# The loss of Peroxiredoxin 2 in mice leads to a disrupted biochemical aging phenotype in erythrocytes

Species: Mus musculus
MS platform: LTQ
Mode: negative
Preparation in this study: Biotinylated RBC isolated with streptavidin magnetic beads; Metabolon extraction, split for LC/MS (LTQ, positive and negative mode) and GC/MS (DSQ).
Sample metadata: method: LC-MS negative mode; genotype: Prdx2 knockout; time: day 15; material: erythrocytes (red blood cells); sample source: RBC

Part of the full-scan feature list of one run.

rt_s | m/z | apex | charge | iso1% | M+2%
33 | 530.8 | 3.8e4 | 1 | 7 | 4
33 | 364.9 | 2.5e4 | 1 | 16 | -
33 | 265.0 | 3.4e5 | 1 | 4 | 3
33 | 132.1 | 7.5e4 | - | - | -
34 | 185.1 | 3.9e4 | - | - | -
35 | 362.8 | 2.7e4 | - | - | -
35 | 354.1 | 1.6e4 | - | - | -
36 | 195.0 | 3.9e5 | - | - | -
36 | 586.5 | 7.2e4 | - | - | -
36 | 289.1 | 1.7e4 | - | - | -
37 | 292.9 | 2.5e5 | - | - | -
37 | 390.6 | 2.2e5 | 1 | 1 | 4
37 | 488.5 | 1.4e5 | - | - | -
37 | 143.0 | 1.1e5 | 1 | 5 | -
37 | 171.1 | 2.8e4 | - | - | -
37 | 130.1 | 2.8e4 | - | - | -
37 | 904.7 | 1.7e4 | - | - | -
38 | 611.1 | 1.6e5 | 1 | 23 | 12
38 | 708.8 | 8.9e4 | 1 | 27 | -
38 | 305.1 | 8.8e4 | 1 | 16 | 6
38 | 207.0 | 3.3e4 | - | - | -
38 | 806.7 | 3.0e4 | 1 | 25 | -
38 | 347.1 | 2.7e4 | - | - | -
38 | 146.1 | 1.9e4 | - | - | -
38 | 133.0 | 2.8e5 | - | - | -
39 | 193.1 | 2.4e4 | - | - | -
39 | 195.9 | 8.8e4 | 1 | 20 | -
39 | 302.8 | 4.2e4 | 1 | 24 | -
39 | 460.0 | 4.1e4 | - | - | -
39 | 462.6 | 4.0e4 | - | - | -
39 | 461.7 | 3.8e4 | - | - | -
39 | 464.5 | 3.4e4 | - | - | -
39 | 463.7 | 2.7e4 | - | - | -
39 | 519.4 | 1.8e4 | 1 | 32 | -
39 | 382.9 | 1.5e4 | - | - | -
39 | 193.8 | 5.6e4 | - | - | -
39 | 462.4 | 5.2e4 | - | - | -
39 | 515.3 | 4.7e4 | - | - | -
39 | 197.8 | 4.1e4 | - | - | -
39 | 565.1 | 3.1e4 | - | - | -
39 | 141.0 | 3.0e4 | - | - | -
39 | 513.5 | 2.8e4 | - | - | -
39 | 329.9 | 2.1e4 | - | - | -
40 | 201.0 | 3.2e4 | - | - | -
40 | 199.1 | 2.1e4 | - | - | -
40 | 461.4 | 1.7e4 | - | - | -
40 | 99.2 | 2.4e5 | 1 | 6 | -
40 | 125.1 | 1.3e5 | - | - | -
40 | 633.2 | 5.8e4 | 1 | 64 | -
40 | 111.0 | 5.0e4 | - | - | -
40 | 127.1 | 4.4e4 | - | - | -
40 | 109.1 | 3.9e4 | - | - | -
40 | 154.9 | 2.9e4 | - | - | -
40 | 649.1 | 2.6e4 | - | - | -
40 | 396.5 | 2.6e4 | - | - | -
40 | 113.1 | 2.3e4 | - | - | -
40 | 159.1 | 1.7e4 | - | - | -
40 | 225.1 | 1.6e4 | - | - | -
40 | 310.6 | 1.6e4 | - | - | -
41 | 305.2 | 1.2e5 | - | - | -
41 | 119.0 | 1.2e5 | - | - | -
41 | 266.8 | 6.4e4 | - | - | -
41 | 213.0 | 5.6e4 | - | - | -
41 | 346.9 | 5.0e4 | - | - | -
41 | 137.0 | 4.9e4 | - | - | -
41 | 218.9 | 4.8e4 | - | - | -
41 | 306.0 | 4.5e4 | - | - | -
41 | 203.0 | 3.9e4 | - | - | -
41 | 540.5 | 3.7e4 | - | - | -
41 | 672.2 | 3.7e4 | 1 | 47 | -
41 | 556.4 | 3.4e4 | - | - | -
41 | 488.5 | 3.2e4 | 1 | 43 | -
41 | 424.5 | 3.2e4 | - | - | -
41 | 648.4 | 3.0e4 | - | - | -
41 | 543.0 | 2.9e4 | - | - | -
41 | 440.6 | 2.9e4 | - | - | -
41 | 666.3 | 2.7e4 | 1 | 66 | -
41 | 312.7 | 2.6e4 | - | - | -
41 | 567.2 | 2.5e4 | - | - | -
41 | 234.9 | 2.5e4 | - | - | -
41 | 412.6 | 2.4e4 | - | - | -
41 | 671.1 | 2.3e4 | - | - | -
41 | 618.3 | 2.3e4 | - | - | -
41 | 436.6 | 2.3e4 | - | - | -
41 | 588.6 | 2.3e4 | - | - | -
41 | 630.2 | 2.2e4 | - | - | -
41 | 514.4 | 2.2e4 | - | - | -
41 | 590.7 | 2.1e4 | - | - | -
41 | 474.8 | 2.1e4 | - | - | -
41 | 500.8 | 2.0e4 | 1 | 40 | -
41 | 608.6 | 1.9e4 | - | - | -
41 | 620.1 | 1.9e4 | - | - | -
41 | 642.4 | 1.9e4 | - | - | -
41 | 320.8 | 1.9e4 | - | - | -
41 | 398.6 | 1.9e4 | - | - | -
41 | 326.9 | 1.9e4 | - | - | -
41 | 538.8 | 1.9e4 | - | - | -
41 | 241.0 | 1.8e4 | - | - | -
41 | 486.6 | 1.7e4 | - | - | -
41 | 598.4 | 1.7e4 | - | - | -
